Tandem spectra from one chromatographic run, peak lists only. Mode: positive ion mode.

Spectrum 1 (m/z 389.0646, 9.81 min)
strong (>30%): 195.0354
medium (5-30%): 116.9677 371.0538 389.0638

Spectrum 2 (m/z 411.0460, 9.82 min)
strong (>30%): 217.0168
medium (5-30%): 411.0461 195.0354

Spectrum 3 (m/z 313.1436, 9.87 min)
strong (>30%): 91.0562 149.0235
medium (5-30%): 205.0853 59.0626 150.8415 313.1470 221.1151 150.0011 105.0286 57.0406
weak (<5%): 167.8475

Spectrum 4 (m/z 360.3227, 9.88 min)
strong (>30%): 360.3223 163.0755
medium (5-30%): 343.1488 105.0331 343.0969 145.0494 324.2090 342.2247 325.2419 198.1094 325.1263 127.0392 318.9776 318.9652 325.2260 300.0177
weak (<5%): 324.2275 300.9376

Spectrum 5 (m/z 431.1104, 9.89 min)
strong (>30%): 237.0815 195.0355
medium (5-30%): 116.9674 431.1083

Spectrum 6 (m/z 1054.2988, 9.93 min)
strong (>30%): 1054.2921
medium (5-30%): 355.0700 429.0880 503.1067 281.0510
weak (<5%): 221.0838 1037.2677 577.1239 341.0172 415.0356 295.1023 369.1212 1050.8993 299.0618 207.0316

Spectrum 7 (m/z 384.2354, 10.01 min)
strong (>30%): 384.2345
medium (5-30%): 367.2696
weak (<5%): 59.0506 309.2076 117.0902 175.1305 366.2308 282.9275 366.3202 233.1750 251.1888 195.0333 233.1688

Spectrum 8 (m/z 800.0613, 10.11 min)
strong (>30%): 800.0612
medium (5-30%): 411.0469 412.0486 217.0186 742.0052 59.0624 606.0750
weak (<5%): 218.0209 545.4522 577.8541 571.4762 557.4576 605.0713 523.4722 588.0479 782.0629 739.9893

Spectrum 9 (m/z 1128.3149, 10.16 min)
strong (>30%): 1128.3126
medium (5-30%): 429.0887 355.0699
weak (<5%): 503.1072 1111.2863 281.0509 221.0840 295.1029 341.0175 577.1232 369.1200 415.0358 651.1436 1124.6901

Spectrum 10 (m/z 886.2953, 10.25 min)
strong (>30%): 886.2937 581.8341
medium (5-30%): 613.8906
weak (<5%): 580.8289 582.8369 614.8929

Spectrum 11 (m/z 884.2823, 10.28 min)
strong (>30%): 884.2792
medium (5-30%): 579.8224 580.8288 611.8809 612.8846 581.8361
weak (<5%): 613.8915 578.8213

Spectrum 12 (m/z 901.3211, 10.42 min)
strong (>30%): 901.3149 596.8556
medium (5-30%): 597.8625 612.8834 613.8907
weak (<5%): 595.8472

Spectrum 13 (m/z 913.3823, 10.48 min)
strong (>30%): 609.8645 608.8579 610.8705 611.8771 612.8834
medium (5-30%): 613.8882 607.8506

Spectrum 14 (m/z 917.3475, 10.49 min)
strong (>30%): 612.8810 613.8871 917.3390 611.8771
medium (5-30%): 614.8947 914.3932
weak (<5%): 610.9028

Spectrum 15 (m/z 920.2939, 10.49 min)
strong (>30%): 615.8945 614.8920 613.8889
medium (5-30%): 616.8989
weak (<5%): 612.8808

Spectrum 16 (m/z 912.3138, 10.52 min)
strong (>30%): 912.3131 608.8593
medium (5-30%): 609.8651 607.8534 610.8720 611.8771 612.8846
weak (<5%): 613.8904 606.8479

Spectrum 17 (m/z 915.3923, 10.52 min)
strong (>30%): 611.8768 610.8703 612.8829 613.8900
medium (5-30%): 609.8649
weak (<5%): 614.8925

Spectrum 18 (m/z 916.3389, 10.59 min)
strong (>30%): 916.3378 611.8789 612.8858
medium (5-30%): 613.8913 610.8708

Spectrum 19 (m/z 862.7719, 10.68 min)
strong (>30%): 862.7816
medium (5-30%): 563.5016 591.5329 577.5201 589.5192 565.5173 575.5028 603.5342
weak (<5%): 561.4854 844.8310 606.6131 605.5508 845.7197 845.7978 551.5048 549.4845 617.5405 59.0633

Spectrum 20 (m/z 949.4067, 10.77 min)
strong (>30%): 949.3997 644.9391
medium (5-30%): 645.9470 612.8839 613.8886
weak (<5%): 643.9318

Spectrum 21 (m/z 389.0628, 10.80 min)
strong (>30%): 195.0356
medium (5-30%): 116.9678 371.0539 389.0647

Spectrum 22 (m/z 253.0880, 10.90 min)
strong (>30%): 195.0365 116.9682 59.0630
medium (5-30%): 253.0912 134.9793

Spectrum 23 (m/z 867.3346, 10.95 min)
strong (>30%): 579.5305 580.5347

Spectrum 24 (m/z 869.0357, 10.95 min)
strong (>30%): 580.5353 581.5376 579.5327

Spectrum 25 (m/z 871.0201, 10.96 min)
strong (>30%): 582.5433 581.5402 583.5456 580.5363
medium (5-30%): 579.5323

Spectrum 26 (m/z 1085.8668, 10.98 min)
strong (>30%): 237.0822
medium (5-30%): 1085.8683 195.0349
weak (<5%): 871.7642

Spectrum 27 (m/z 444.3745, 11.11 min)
strong (>30%): 444.3763 427.3040 315.1823 59.0627
medium (5-30%): 427.3730 233.1903 250.1783 185.1152 133.0864 427.2772 277.2053 427.3530 121.0718 384.2151 277.2211
weak (<5%): 209.1185 89.0624 175.1338

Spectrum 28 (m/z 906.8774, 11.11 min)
strong (>30%): 605.5452 635.5981 607.5667 633.5809 577.5131
medium (5-30%): 661.6089 521.4598 647.5997 649.6083 621.5852 549.4897 663.6207 579.5229 619.5602 535.4652 507.4406 675.6261
weak (<5%): 563.4982

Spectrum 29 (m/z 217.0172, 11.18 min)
strong (>30%): 217.0197
medium (5-30%): 175.9853 155.0700 173.0803 133.9740 83.0497 98.9742
weak (<5%): 157.9729 111.0452 115.9620 199.0957 101.0597 158.0115 55.0574 134.9566 113.0565 99.0415 116.9478

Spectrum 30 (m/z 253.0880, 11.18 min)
strong (>30%): 195.0356 116.9674 59.0624
medium (5-30%): 253.0889 134.9782

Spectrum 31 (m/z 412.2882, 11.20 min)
strong (>30%): 395.2624 217.0168
medium (5-30%): 218.0184 87.0425 59.0513 175.1351 117.0899 310.9814 195.0340 203.1313 293.0052 352.0041 232.9834 367.2702 371.1591 334.9505 233.1741 59.0636

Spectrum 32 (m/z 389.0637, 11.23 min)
strong (>30%): 195.0360
medium (5-30%): 116.9678 371.0548 389.0654

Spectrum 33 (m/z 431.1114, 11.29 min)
strong (>30%): 237.0824 195.0352
medium (5-30%): 116.9679 431.1101

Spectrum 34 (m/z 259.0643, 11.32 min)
strong (>30%): 259.0638
medium (5-30%): 157.9737 218.0207 158.0109 217.0186
weak (<5%): 199.0009 98.9756 116.9476 198.9506 98.9642 176.9847 242.0871 155.9983 242.2228 175.9854 144.9513 126.9677 181.9762

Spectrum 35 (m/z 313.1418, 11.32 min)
strong (>30%): 149.0226 91.0554 205.0882
medium (5-30%): 296.1890 59.0633
weak (<5%): 278.1810

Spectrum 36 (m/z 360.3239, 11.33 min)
strong (>30%): 360.3254 163.0763
medium (5-30%): 324.2148 105.0330 343.1545 145.0497 318.9632 249.1845
weak (<5%): 325.1176 127.0378 343.2077 342.2200 278.2065 325.1866 231.1741 240.1568 318.9733 121.1028

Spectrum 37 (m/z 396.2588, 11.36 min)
strong (>30%): 396.2601 59.0622 379.2226 149.0234 101.0589
medium (5-30%): 351.2514 378.1946 361.2085 379.2592 379.3057 87.0435
weak (<5%): 249.0750 159.1037 275.9364 159.0686 294.9067 217.1484 113.1300

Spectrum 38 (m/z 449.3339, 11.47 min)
strong (>30%): 449.3374 59.0621
medium (5-30%): 195.0306 388.9552 414.2900 254.9718 386.3560 432.3185 196.0440 116.9720
weak (<5%): 255.0881 432.1471 431.3494 255.0588 369.0998 328.9953 200.1672 255.1940

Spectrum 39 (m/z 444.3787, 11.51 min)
strong (>30%): 444.3748 427.3065 59.0624 315.1815
medium (5-30%): 427.3760 384.2083 250.1784 185.1183 165.0922 277.2186 409.3644 347.3160 399.2566 409.3249 133.0861 121.0646 427.1716 427.2554

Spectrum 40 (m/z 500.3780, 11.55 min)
strong (>30%): 500.3781 483.3519
medium (5-30%): 175.1323 117.0920 233.1733 59.0507 483.4420
weak (<5%): 440.1631 291.2152 465.2772 465.4406 438.1362 309.2290 349.2579

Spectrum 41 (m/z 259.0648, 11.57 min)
strong (>30%): 259.0651
medium (5-30%): 157.9732 218.0196 217.0187 98.9754
weak (<5%): 158.0123 199.0000 198.9493 116.9458 176.9916 113.9862 181.9796 59.0617 200.9488 174.9816 144.9535 175.9832 98.9590

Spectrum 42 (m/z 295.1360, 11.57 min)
strong (>30%): 237.0823 195.0350 116.9676
medium (5-30%): 134.9773
weak (<5%): 295.1359

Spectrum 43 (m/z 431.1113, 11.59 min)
strong (>30%): 237.0827 195.0352
medium (5-30%): 116.9679 431.1124

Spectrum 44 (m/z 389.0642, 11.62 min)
strong (>30%): 195.0356
medium (5-30%): 116.9678 371.0541 389.0659

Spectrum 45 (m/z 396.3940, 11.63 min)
strong (>30%): 59.0619 149.0224 396.3941 101.0591 379.2418 379.2089
medium (5-30%): 351.2383 343.2307 379.3147 217.1485 379.2673 249.0736 325.2141 361.2409 250.1888 87.0495 113.1323 261.1459

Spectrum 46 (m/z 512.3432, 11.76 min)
strong (>30%): 512.3389
medium (5-30%): 101.0597 451.9788
weak (<5%): 495.3913 87.0456 217.1448 495.2903 275.1842 195.0361 453.9732 391.9637 159.1006 495.2669 275.1469 159.0661 422.1821 467.3051 495.4417

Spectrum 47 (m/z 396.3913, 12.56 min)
strong (>30%): 59.0627 101.0599 149.0229 379.2479 396.3922
medium (5-30%): 379.2167 351.2371 261.1478 325.2179 217.1433 343.2283 87.0455 250.1876 378.1866
weak (<5%): 379.3135 115.0760 268.1990 361.2284

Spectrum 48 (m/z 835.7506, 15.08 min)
strong (>30%): 835.7496
medium (5-30%): 715.4492 564.5074 536.4688 59.0623
weak (<5%): 550.4871 563.4980 576.5036 775.5170 578.5198 548.4658 623.9995 575.4854 564.5389 538.5048 445.1943

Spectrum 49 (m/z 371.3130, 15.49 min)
strong (>30%): 195.0350 59.0626 116.9674 310.9777
medium (5-30%): 329.0069 310.9998 354.3695 268.2627 268.9468 353.0422 129.0549 208.8762 354.2125 134.9774

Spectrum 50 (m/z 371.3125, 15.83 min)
strong (>30%): 195.0355 310.9866 116.9677 59.0628
medium (5-30%): 329.0046 268.2621 268.9492 354.3739 129.0536 354.2068 184.8549
weak (<5%): 134.9774 295.0006

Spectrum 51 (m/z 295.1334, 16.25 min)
strong (>30%): 237.0828 195.0358 116.9678
medium (5-30%): 134.9778
weak (<5%): 295.1361

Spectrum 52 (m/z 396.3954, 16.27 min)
strong (>30%): 59.0627 149.0234 101.0604 379.2470 396.3956
medium (5-30%): 379.2116 325.2219 351.2422 217.1429 261.1500 159.1001 378.1835
weak (<5%): 343.2268 379.3093 113.1323 249.0741 361.2375 277.0273

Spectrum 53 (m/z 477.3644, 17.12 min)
strong (>30%): 477.3693 59.0629 460.2803
medium (5-30%): 195.0348 442.3254 416.9641 380.3369 417.1993 363.3080 314.2730 283.1104 345.1008 314.9801
weak (<5%): 283.2224 315.0033 417.0578 417.1319 397.3288

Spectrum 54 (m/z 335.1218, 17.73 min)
strong (>30%): 335.1250
medium (5-30%): 274.9376 282.2072 318.2259 300.2151 256.9624 98.9753
weak (<5%): 59.0634 299.2065 317.2209 274.9739 276.9696 258.9636 173.0336 189.1642 316.9679 207.1744 217.0131

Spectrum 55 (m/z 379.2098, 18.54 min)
strong (>30%): 214.9530 362.2542 258.9567 326.2332 256.9643
medium (5-30%): 149.0224 318.9997 256.9996 251.2021 344.2438 275.0093 308.2215 276.9704 196.9421 232.9628 379.2091 274.9721 298.9526

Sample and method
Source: Homo sapiens
Method: positive mode
Material: lipid standards
Run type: standard
Study: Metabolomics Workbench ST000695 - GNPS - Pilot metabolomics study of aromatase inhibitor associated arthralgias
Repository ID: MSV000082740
